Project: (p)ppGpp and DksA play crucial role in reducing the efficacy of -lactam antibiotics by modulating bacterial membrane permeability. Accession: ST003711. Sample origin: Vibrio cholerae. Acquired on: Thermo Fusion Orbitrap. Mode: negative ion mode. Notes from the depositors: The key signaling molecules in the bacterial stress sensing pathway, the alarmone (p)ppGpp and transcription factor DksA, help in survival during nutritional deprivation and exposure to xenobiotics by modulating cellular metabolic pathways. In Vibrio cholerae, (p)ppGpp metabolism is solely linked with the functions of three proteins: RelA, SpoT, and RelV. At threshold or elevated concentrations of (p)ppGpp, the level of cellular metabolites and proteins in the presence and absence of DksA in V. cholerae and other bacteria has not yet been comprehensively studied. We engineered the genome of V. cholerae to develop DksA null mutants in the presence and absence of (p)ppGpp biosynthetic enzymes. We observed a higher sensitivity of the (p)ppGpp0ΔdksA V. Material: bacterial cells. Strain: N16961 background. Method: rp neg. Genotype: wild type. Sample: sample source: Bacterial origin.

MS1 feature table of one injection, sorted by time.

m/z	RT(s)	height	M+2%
274.859	26	4.1e3	-
117.936	26	4.1e3	-
241.883	26	3.7e3	-
190.858	26	3.7e3	-
155.010	26	3.2e3	-
226.909	28	2.3e4	-
348.859	28	1.6e4	-
136.862	28	1.2e4	-
224.921	28	9.0e3	-
353.896	28	7.6e3	-
320.864	28	7.4e3	-
311.852	28	7.1e3	-
230.956	28	6.7e3	-
101.941	28	6.7e3	-
162.893	28	5.8e3	-
377.844	28	5.6e3	-
375.878	28	5.2e3	-
223.963	28	5.1e3	-
259.816	28	5.1e3	-
385.834	28	5.1e3	-
523.774	28	4.9e3	-
149.937	28	4.7e3	-
491.824	28	4.4e3	-
292.909	28	4.2e3	-
365.815	28	3.9e3	-
289.886	28	3.8e3	-
252.916	30	2.9e4	-
265.851	30	2.4e4	-
164.927	30	2.3e4	-
257.914	30	2.0e4	-
309.857	30	1.9e4	-
118.927	30	1.7e4	-
255.822	30	1.5e4	-
221.843	30	1.5e4	-
267.848	30	1.4e4	-
257.819	30	1.4e4	-
205.936	30	1.1e4	-
261.851	30	1.1e4	-
335.891	30	1.1e4	-
221.947	30	1.0e4	-
257.857	30	9.0e3	-
165.929	30	7.7e3	-
277.877	30	7.1e3	-
325.862	30	6.6e3	-
162.982	30	5.9e3	-
150.934	30	5.5e3	-
356.831	30	5.3e3	-
208.932	30	5.3e3	-
201.906	30	5.3e3	-
193.927	30	5.2e3	-
147.030	30	4.9e3	-
340.860	30	4.5e3	-
232.859	30	4.1e3	-
366.870	30	3.3e3	-
322.887	31	3.1e4	-
219.845	31	2.4e4	-
114.934	31	2.3e4	-
229.874	31	2.1e4	-
197.902	31	2.0e4	-
275.880	31	1.8e4	-
192.959	31	1.6e4	-
306.938	31	1.5e4	-
163.941	31	1.4e4	-
321.899	31	1.1e4	-
324.882	31	1.1e4	-
143.935	31	1.1e4	-
242.888	31	8.1e3	-
333.895	31	7.9e3	-
231.871	31	6.9e3	-
209.834	31	6.2e3	-
303.914	33	3.1e4	-
197.963	35	3.1e4	-
189.088	39	1.7e4	-
118.051	42	3.0e4	-
289.033	42	3.0e4	-
214.033	42	2.4e4	-
98.974	42	2.1e4	-
167.837	42	2.0e4	-
110.985	42	1.8e4	-
169.833	42	1.5e4	-
223.832	44	3.2e4	-
257.007	44	2.9e4	-
222.842	44	1.8e4	-
211.001	44	1.6e4	-
205.083	46	2.9e4	-
164.839	46	2.9e4	-
196.895	46	2.5e4	-
316.707	46	1.7e4	-
154.898	46	1.2e4	-
179.842	46	9.9e3	-
166.835	46	9.3e3	-
168.949	46	8.8e3	-
156.896	46	7.9e3	-
237.898	46	5.1e3	-
628.057	47	2.4e4	-
231.863	47	1.6e4	-
275.018	47	1.5e4	-
187.874	47	1.3e4	-
465.974	47	1.2e4	-
343.995	47	1.2e4	-
258.039	47	1.2e4	-
196.944	47	1.1e4	-
128.881	47	9.1e3	-
186.866	47	7.0e3	-
587.030	47	6.8e3	-
174.887	47	6.2e3	-
163.847	49	3.0e4	-
334.126	49	3.0e4	-
119.035	49	2.8e4	-
380.003	49	2.6e4	-
260.089	49	2.2e4	-
241.892	49	2.0e4	-
467.056	49	1.9e4	-
386.016	49	1.9e4	-
199.874	49	1.8e4	-
402.995	49	1.7e4	-
207.051	49	1.7e4	-
203.844	49	1.6e4	-
142.051	49	1.4e4	-
166.975	49	1.4e4	-
243.028	49	1.3e4	-
274.105	49	1.3e4	-
304.115	49	1.2e4	-
576.075	49	1.1e4	-
658.986	49	9.6e3	-
362.085	49	8.6e3	-
203.086	49	7.4e3	-
351.997	49	7.3e3	-
279.767	49	6.3e3	-
159.860	49	5.6e3	-
827.268	51	3.2e4	-
311.086	51	2.9e4	-
524.939	51	2.8e4	-
610.976	51	2.8e4	-
125.873	51	2.8e4	-
197.902	51	2.7e4	-
227.894	51	2.7e4	-
227.104	51	2.7e4	-
135.902	51	2.6e4	-
390.032	51	2.6e4	-
222.830	51	2.4e4	-
588.075	51	2.4e4	-
873.273	51	2.4e4	-
100.933	51	2.0e4	-
127.870	51	1.9e4	-
590.080	51	1.5e4	-
118.927	51	1.5e4	-
136.894	51	1.5e4	-
90.993	51	1.4e4	-
172.868	51	1.3e4	-
130.944	51	1.3e4	-
290.088	51	1.2e4	-
177.845	51	1.2e4	-
160.844	51	1.2e4	-
165.844	51	1.2e4	-
211.831	51	1.0e4	-
226.824	51	9.3e3	-
182.900	51	8.9e3	-
189.871	51	8.9e3	-
779.208	51	8.7e3	-
137.899	51	7.8e3	-
103.004	51	7.4e3	-
219.863	51	7.3e3	-
232.859	51	7.1e3	-
514.911	51	6.6e3	-
657.990	51	5.0e3	-
224.827	53	2.6e4	-
456.066	53	2.4e4	-
104.954	53	2.2e4	-
114.934	53	2.2e4	-
256.822	53	2.0e4	-
218.817	53	1.4e4	-
212.968	53	1.3e4	-
177.913	53	1.3e4	-
261.813	53	1.2e4	-
122.894	53	1.1e4	-
136.863	53	1.1e4	-
124.894	53	1.0e4	-
289.890	53	8.9e3	-
640.067	53	6.6e3	-
260.816	53	6.5e3	-
148.950	53	6.2e3	-
234.856	53	5.5e3	-
223.900	54	2.9e4	-
164.957	54	2.8e4	-
293.856	54	2.7e4	-
222.910	54	2.5e4	-
295.853	54	2.4e4	-
252.973	54	2.3e4	-
192.970	54	2.2e4	-
258.819	54	1.9e4	-
253.827	54	1.8e4	-
212.955	54	1.6e4	-
136.910	54	1.6e4	-
172.073	54	1.2e4	-
369.000	54	1.2e4	-
182.897	54	1.2e4	-
300.927	54	9.0e3	-
224.907	54	8.9e3	-
230.991	54	8.6e3	-
410.028	54	6.2e3	-
380.016	54	5.6e3	-
202.978	56	1.5e4	-
317.831	56	9.0e3	-
281.914	56	8.1e3	-
74.025	56	7.1e3	-
154.996	56	6.9e3	-
255.929	56	6.5e3	-
223.840	56	5.9e3	-
222.984	58	2.9e4	-
234.940	58	2.0e4	-
319.947	58	1.7e4	-
283.903	58	1.2e4	-
232.932	58	1.2e4	-
311.000	58	9.8e3	-
273.942	58	8.4e3	-
236.935	58	7.5e3	-
341.929	58	7.4e3	-
282.841	58	7.3e3	-
170.833	58	7.2e3	-
284.838	58	5.8e3	-
290.971	58	4.7e3	-
252.960	58	4.6e3	-
448.004	58	4.6e3	-
130.992	58	3.4e3	-
71.014	60	2.7e4	-
191.020	60	2.3e4	-
299.919	60	2.1e4	-
227.937	60	1.6e4	-
331.947	60	1.6e4	-
216.967	60	1.5e4	-
103.920	60	1.3e4	-
479.032	60	1.2e4	-
305.856	60	9.0e3	-
248.922	60	8.3e3	-
98.956	60	8.0e3	-
215.937	60	6.6e3	-
144.960	60	6.1e3	-
239.974	60	4.9e3	-
269.879	62	2.2e4	-
469.050	62	2.0e4	-
421.946	62	1.5e4	-
345.011	62	1.2e4	-
271.876	62	1.1e4	-
222.997	62	9.8e3	-
367.906	62	6.5e3	-
343.948	62	6.0e3	-
251.974	62	5.1e3	-
377.844	62	3.3e3	-
116.035	63	2.9e4	-
239.988	63	2.7e4	-
202.973	63	1.8e4	-
480.078	63	1.2e4	-
536.823	63	8.1e3	-
261.942	63	8.0e3	-
420.090	63	3.6e3	-
227.104	65	2.6e4	-
267.096	65	1.4e4	-
91.014	65	1.2e4	-
204.970	65	5.9e3	-
242.991	65	5.3e3	-
688.111	65	5.3e3	-
219.051	65	5.2e3	-
191.931	65	5.0e3	-
181.947	65	4.4e3	-
310.931	65	3.7e3	-
236.911	65	3.3e3	-
244.939	67	2.7e4	-
234.984	67	2.6e4	-
229.992	67	2.5e4	-
313.018	67	1.8e4	-
260.994	67	1.3e4	-
228.967	67	1.1e4	-
285.942	67	1.0e4	-
102.933	67	9.4e3	-
312.927	67	8.6e3	-
267.929	67	8.4e3	-
233.030	67	8.3e3	-
339.919	67	8.0e3	-
262.002	67	7.8e3	-
232.988	67	7.4e3	-
234.910	67	7.2e3	-
536.042	67	7.2e3	-
279.908	67	6.9e3	-
335.000	67	5.7e3	-
116.921	67	5.3e3	-
296.954	67	5.3e3	-
357.924	67	5.2e3	-
264.964	67	4.2e3	-
200.950	67	3.9e3	-
344.349	67	3.8e3	-
514.059	69	2.5e4	-
217.952	69	9.5e3	-
246.940	69	9.5e3	-
544.989	69	7.9e3	-
243.062	69	6.8e3	-
224.955	69	6.6e3	-
212.989	69	5.3e3	-
302.971	69	5.0e3	-
466.005	69	4.0e3	-
404.015	70	3.0e4	-
444.033	70	1.8e4	-
512.960	70	1.6e4	-
715.101	70	1.5e4	-
187.072	70	1.4e4	-
493.987	70	1.2e4	-
216.880	70	1.0e4	-
430.017	70	9.0e3	-
214.070	70	8.7e3	-
731.096	70	7.2e3	-
165.023	70	6.8e3	-
444.023	70	6.4e3	-
580.948	70	5.7e3	-
486.984	70	5.6e3	-
100.004	70	4.2e3	-
515.969	70	4.0e3	-
445.982	72	2.9e4	-
161.045	72	2.7e4	-
409.052	72	2.7e4	-
482.031	72	2.7e4	-
709.114	72	2.4e4	-
431.034	72	2.4e4	-
257.044	72	2.0e4	-
113.024	72	1.6e4	-
284.063	72	1.4e4	-
490.979	72	1.4e4	-
363.048	72	1.3e4	-
476.014	72	1.2e4	-
461.976	72	1.2e4	-
540.961	72	9.1e3	-
462.025	72	8.8e3	-
447.981	72	7.8e3	-
229.937	72	6.4e3	-
346.136	72	5.9e3	-
434.030	72	5.3e3	-
434.944	72	4.9e3	-
436.025	72	4.7e3	-
221.067	74	3.0e4	-
149.045	74	9.3e3	-
150.934	74	3.3e3	-
199.098	74	2.6e3	-
223.918	76	2.0e4	-
229.952	76	1.8e4	-
190.950	76	1.7e4	-
301.934	76	1.5e4	-
256.937	76	8.1e3	-
466.015	76	7.3e3	-
225.915	76	5.9e3	-
472.002	76	5.7e3	-
458.070	77	2.9e4	-
306.077	77	2.9e4	-
218.982	77	2.7e4	-
215.886	77	2.5e4	-
231.968	77	2.5e4	-
204.993	77	2.1e4	-
283.929	77	1.9e4	-
224.999	77	1.3e4	-
171.947	77	1.1e4	-
143.935	77	1.1e4	-
406.012	77	9.8e3	-
292.987	77	7.2e3	-
178.920	77	6.8e3	-
254.976	77	5.4e3	-
211.022	77	5.3e3	-
504.013	77	4.3e3	-
334.880	77	4.1e3	-
325.089	79	2.0e4	-
308.099	79	1.5e4	-
499.021	79	6.4e3	-
258.819	79	4.2e3	-
617.225	79	4.0e3	-
461.963	79	3.8e3	-
174.041	81	2.0e4	-
99.926	81	1.2e4	-
439.097	81	9.3e3	-
292.966	81	7.1e3	-
216.031	81	6.6e3	-
410.028	81	6.5e3	-
554.834	81	4.6e3	-
133.050	81	3.8e3	-
94.925	81	3.1e3	-
137.035	83	1.8e4	-
91.014	83	1.6e4	-
148.044	83	1.1e4	-
148.939	83	8.4e3	-
218.067	83	8.0e3	-
319.970	83	7.0e3	-
256.005	83	6.7e3	-
91.235	83	6.2e3	-
700.078	83	5.8e3	-
162.893	83	5.2e3	-
298.070	83	4.4e3	-
312.953	85	3.1e4	-
342.878	85	2.6e4	-
236.930	85	2.5e4	-
344.875	85	2.0e4	-
282.866	85	1.9e4	-
267.955	85	1.9e4	-
292.895	85	1.8e4	-
284.863	85	1.6e4	-
